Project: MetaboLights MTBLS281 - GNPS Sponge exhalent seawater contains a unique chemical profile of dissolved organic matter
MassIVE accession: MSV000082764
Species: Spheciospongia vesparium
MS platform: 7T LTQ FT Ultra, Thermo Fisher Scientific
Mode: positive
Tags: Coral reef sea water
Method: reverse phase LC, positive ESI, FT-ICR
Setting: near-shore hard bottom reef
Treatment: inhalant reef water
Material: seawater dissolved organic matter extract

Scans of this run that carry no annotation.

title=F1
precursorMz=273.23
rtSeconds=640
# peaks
{127.9663, 94}  {157.9775, 6}  {186.1173, 5}  {199.1084, 5}  {213.0574, 11}  {214.1156, 25}  {217.2015, 6}  {227.0306, 38}
{227.9702, 10}  {229.1159, 16}  {230.0088, 5}  {231.0698, 15}  {237.0620, 15}  {241.1495, 6}  {245.0275, 26}  {246.1176, 6}
{255.1001, 100}  {256.1508, 29}

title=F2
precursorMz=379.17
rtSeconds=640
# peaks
{315.1121, 6}  {316.2775, 6}  {317.2345, 5}  {318.2158, 3}  {319.1323, 7}  {333.0830, 17}  {334.2220, 6}  {335.1571, 10}
{343.1735, 11}  {347.1135, 4}  {351.1252, 3}  {360.2082, 29}  {361.1048, 100}  {362.0878, 13}  {369.9055, 3}

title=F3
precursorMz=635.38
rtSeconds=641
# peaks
{221.1441, 5}  {265.1718, 3}  {397.1861, 4}  {441.0388, 4}  {496.1115, 4}  {547.1832, 6}  {573.2807, 6}  {574.2192, 6}
{581.1083, 5}  {589.2546, 4}  {591.3206, 19}  {592.3067, 8}  {599.0767, 14}  {600.1866, 6}  {604.3450, 4}  {617.0165, 100}
{618.0983, 35}  {625.8365, 7}

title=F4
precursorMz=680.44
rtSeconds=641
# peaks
{353.0307, 4}  {599.4376, 4}  {600.0261, 5}  {600.9882, 4}  {618.2432, 7}  {619.3595, 5}  {625.7828, 4}  {626.5123, 3}
{635.2036, 83}  {636.2717, 16}  {637.1965, 10}  {641.8543, 4}  {643.7361, 11}  {644.2863, 10}  {645.0380, 12}  {652.7607, 6}
{662.1099, 100}  {663.1685, 39}

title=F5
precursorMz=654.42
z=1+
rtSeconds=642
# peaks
{457.0611, 3}  {508.4337, 3}  {531.1147, 4}  {592.1215, 7}  {593.3143, 5}  {610.3513, 15}  {611.2979, 8}  {618.2497, 17}
{619.0934, 8}  {622.1208, 5}  {635.6716, 7}  {636.2090, 90}  {637.2388, 100}

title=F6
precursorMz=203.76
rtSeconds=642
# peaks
{125.9395, 34}  {133.1037, 4}  {138.0575, 4}  {147.1462, 4}  {157.0235, 12}  {158.0906, 6}  {159.0492, 4}  {160.0334, 19}
{161.0071, 15}  {162.0898, 11}  {167.9928, 12}  {171.9662, 6}  {174.9530, 27}  {176.0736, 24}  {184.9637, 56}  {186.0152, 100}
{187.0063, 9}  {189.0696, 6}

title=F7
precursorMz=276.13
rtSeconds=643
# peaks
{160.0217, 3}  {204.1575, 4}  {206.1757, 5}  {214.0772, 4}  {215.1876, 3}  {218.1374, 4}  {230.0720, 13}  {231.1422, 5}
{232.0963, 9}  {234.0963, 7}  {240.3023, 5}  {244.0929, 6}  {248.1152, 12}  {257.1567, 8}  {258.0732, 100}  {259.0130, 12}
{261.0294, 3}

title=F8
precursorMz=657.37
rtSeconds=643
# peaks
{545.0825, 3}  {577.2964, 2}  {585.0648, 2}  {593.1790, 3}  {595.0926, 5}  {596.2015, 2}  {597.1364, 1}  {611.1373, 3}
{612.2043, 2}  {613.2367, 7}  {621.1322, 6}  {622.2050, 5}  {630.1716, 2}  {639.1079, 43}  {640.1234, 9}  {647.7121, 2}
{657.3673, 100}

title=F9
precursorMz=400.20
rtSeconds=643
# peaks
{204.0479, 4}  {266.2386, 5}  {320.1909, 8}  {338.1667, 29}  {340.1512, 5}  {346.2250, 4}  {347.1109, 3}  {354.2052, 10}
{355.2052, 6}  {356.1219, 15}  {364.1237, 19}  {365.1181, 12}  {367.9956, 5}  {382.1627, 100}  {383.0688, 32}  {390.7505, 3}

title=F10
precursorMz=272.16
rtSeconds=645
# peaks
{159.9972, 5}  {226.1309, 5}  {236.1629, 17}  {244.0777, 3}  {254.0904, 100}  {255.0217, 4}

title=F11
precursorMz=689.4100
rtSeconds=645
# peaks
{517.2983, 4}  {583.6720, 4}  {589.7968, 4}  {626.0185, 4}  {627.2829, 7}  {629.2705, 3}  {635.2919, 4}  {643.2608, 10}
{644.1447, 7}  {645.2057, 21}  {653.2089, 22}  {654.4161, 4}  {661.1713, 6}  {667.7429, 3}  {670.0750, 6}  {671.1796, 100}
{672.0249, 27}  {680.0583, 6}

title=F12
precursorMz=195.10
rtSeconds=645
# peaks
{107.0137, 5}  {108.9700, 7}  {120.9656, 5}  {134.9597, 8}  {137.9272, 5}  {138.9488, 9}  {148.9948, 81}  {151.0108, 3}
{153.1035, 15}  {158.9938, 10}  {166.9983, 7}  {176.9431, 100}  {178.1132, 6}

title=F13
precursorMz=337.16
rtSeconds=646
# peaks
{273.0939, 5}  {275.2015, 8}  {276.1255, 7}  {277.1127, 7}  {291.0712, 14}  {292.1020, 5}  {293.0508, 9}  {301.0421, 13}
{309.2024, 4}  {318.1646, 7}  {319.1267, 100}  {319.9948, 14}

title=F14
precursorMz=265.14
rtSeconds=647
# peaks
{205.1286, 6}  {207.0774, 3}  {219.0791, 18}  {220.0758, 3}  {221.0861, 6}  {223.0842, 9}  {229.2007, 12}  {237.1463, 7}
{247.0427, 100}  {248.0221, 9}  {265.1420, 7}

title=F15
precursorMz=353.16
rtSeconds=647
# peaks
{264.9535, 4}  {289.1432, 6}  {291.1821, 7}  {292.1502, 4}  {293.1338, 7}  {299.0198, 3}  {306.1800, 5}  {307.0474, 16}
{308.0196, 7}  {309.0996, 8}  {316.1729, 5}  {317.0345, 18}  {318.1549, 4}  {325.1354, 6}  {334.2979, 25}  {335.1093, 100}
{336.0532, 13}  {353.1572, 5}

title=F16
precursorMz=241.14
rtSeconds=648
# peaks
{195.0127, 8}  {198.9583, 4}  {204.9519, 8}  {213.0753, 10}  {223.0331, 100}  {223.9101, 6}

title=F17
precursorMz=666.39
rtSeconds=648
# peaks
{455.2812, 4}  {603.2138, 3}  {604.2572, 10}  {605.2477, 5}  {611.9293, 3}  {613.0485, 5}  {620.3036, 4}  {621.5936, 6}
{622.2378, 12}  {623.2079, 4}  {630.0101, 5}  {630.5362, 8}  {631.2021, 8}  {648.2071, 69}  {649.1770, 100}

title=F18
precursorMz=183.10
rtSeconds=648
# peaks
{95.0322, 6}  {108.9086, 4}  {123.1392, 9}  {123.8932, 3}  {126.9188, 10}  {136.9650, 31}  {139.0150, 4}  {140.9660, 7}
{141.8462, 16}  {151.0331, 3}  {155.0291, 12}  {164.9945, 100}  {166.0879, 7}

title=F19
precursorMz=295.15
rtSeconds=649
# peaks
{102.9982, 4}  {116.9969, 3}  {160.9026, 8}  {165.9974, 5}  {219.0426, 6}  {230.9919, 15}  {234.9261, 5}  {236.9741, 6}
{248.1166, 3}  {249.0085, 17}  {250.1125, 16}  {251.0423, 9}  {259.0969, 13}  {267.0382, 9}  {276.2161, 15}  {277.0218, 100}
{278.0999, 10}

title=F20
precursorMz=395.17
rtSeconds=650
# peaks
{321.0364, 3}  {323.1219, 6}  {331.1584, 4}  {333.0722, 5}  {334.1478, 4}  {335.1985, 6}  {341.0995, 4}  {349.1883, 9}
{350.0792, 8}  {351.1501, 15}  {359.1292, 21}  {360.3633, 6}  {363.1766, 5}  {367.1214, 6}  {368.2441, 4}  {376.1314, 12}
{377.0279, 100}  {378.1362, 21}

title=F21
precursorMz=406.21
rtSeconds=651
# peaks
{151.9293, 7}  {216.0784, 8}  {244.2890, 10}  {260.0639, 5}  {274.1720, 7}  {308.1647, 32}  {344.2754, 7}  {352.2551, 8}
{360.1299, 13}  {361.1466, 5}  {362.1628, 7}  {370.1259, 16}  {376.1945, 74}  {377.2448, 8}  {387.3391, 9}  {388.1478, 100}
{389.1690, 13}  {406.2139, 52}

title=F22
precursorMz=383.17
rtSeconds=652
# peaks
{221.1776, 3}  {309.1611, 4}  {318.9893, 5}  {321.2054, 6}  {323.0474, 10}  {337.1018, 14}  {339.1684, 14}  {347.0351, 15}
{347.9061, 5}  {351.0298, 5}  {355.1355, 6}  {365.0809, 100}  {366.0488, 22}

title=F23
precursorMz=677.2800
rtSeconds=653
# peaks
{596.9994, 6}  {601.5319, 7}  {604.8535, 5}  {613.0403, 6}  {623.8899, 5}  {632.1263, 11}  {633.2614, 12}  {634.4313, 5}
{641.1982, 50}  {641.9741, 5}  {644.7770, 6}  {645.3941, 5}  {649.1059, 7}  {655.2274, 6}  {658.3060, 45}  {659.1176, 100}
{660.2474, 22}  {668.4822, 5}

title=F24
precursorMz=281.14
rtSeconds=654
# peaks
{217.1270, 6}  {221.0418, 6}  {235.0702, 15}  {236.1492, 5}  {237.1480, 7}  {239.0916, 3}  {245.1018, 13}  {249.1847, 5}
{253.0615, 9}  {262.2793, 5}  {263.1097, 100}  {264.0305, 12}

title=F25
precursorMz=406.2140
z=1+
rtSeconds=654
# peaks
{152.0879, 5}  {309.2069, 7}  {310.1922, 5}  {343.0961, 4}  {344.9822, 5}  {346.3761, 4}  {347.1787, 6}  {353.2625, 4}
{361.1537, 14}  {362.1879, 6}  {363.1030, 7}  {371.1548, 23}  {376.3167, 5}  {377.2122, 15}  {378.2287, 18}  {388.3073, 11}
{389.1245, 100}  {390.1908, 21}

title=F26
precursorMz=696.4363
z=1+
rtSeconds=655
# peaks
{264.9691, 4}  {634.2017, 4}  {635.3921, 4}  {650.3699, 4}  {652.2856, 11}  {653.3118, 5}  {660.1191, 9}  {678.1711, 34}
{679.2111, 100}

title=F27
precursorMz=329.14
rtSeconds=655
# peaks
{254.2106, 7}  {255.1353, 6}  {265.1049, 14}  {267.2419, 4}  {268.9592, 4}  {282.1314, 4}  {283.0157, 20}  {284.1344, 4}
{285.0965, 10}  {286.1971, 4}  {292.9846, 33}  {294.2109, 4}  {301.0911, 9}  {310.2604, 5}  {311.0966, 100}  {312.1130, 15}

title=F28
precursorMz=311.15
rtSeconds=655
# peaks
{247.1118, 5}  {249.0605, 4}  {250.9829, 6}  {265.0732, 17}  {266.0041, 4}  {267.0353, 8}  {275.0334, 15}  {279.1362, 7}
{282.9774, 6}  {293.0930, 100}  {294.1139, 12}  {302.0476, 3}

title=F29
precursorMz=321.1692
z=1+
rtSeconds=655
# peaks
{239.0391, 4}  {247.2470, 5}  {257.0796, 7}  {259.1747, 4}  {261.1955, 5}  {275.1127, 11}  {276.1773, 4}  {277.0407, 10}
{279.1693, 4}  {285.0534, 13}  {289.2296, 4}  {293.0695, 6}  {303.1372, 100}  {304.0553, 7}  {321.1711, 9}

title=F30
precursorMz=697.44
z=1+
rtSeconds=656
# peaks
{635.2278, 3}  {653.1635, 11}  {654.2490, 5}  {661.2103, 9}  {679.1537, 40}  {680.2397, 100}
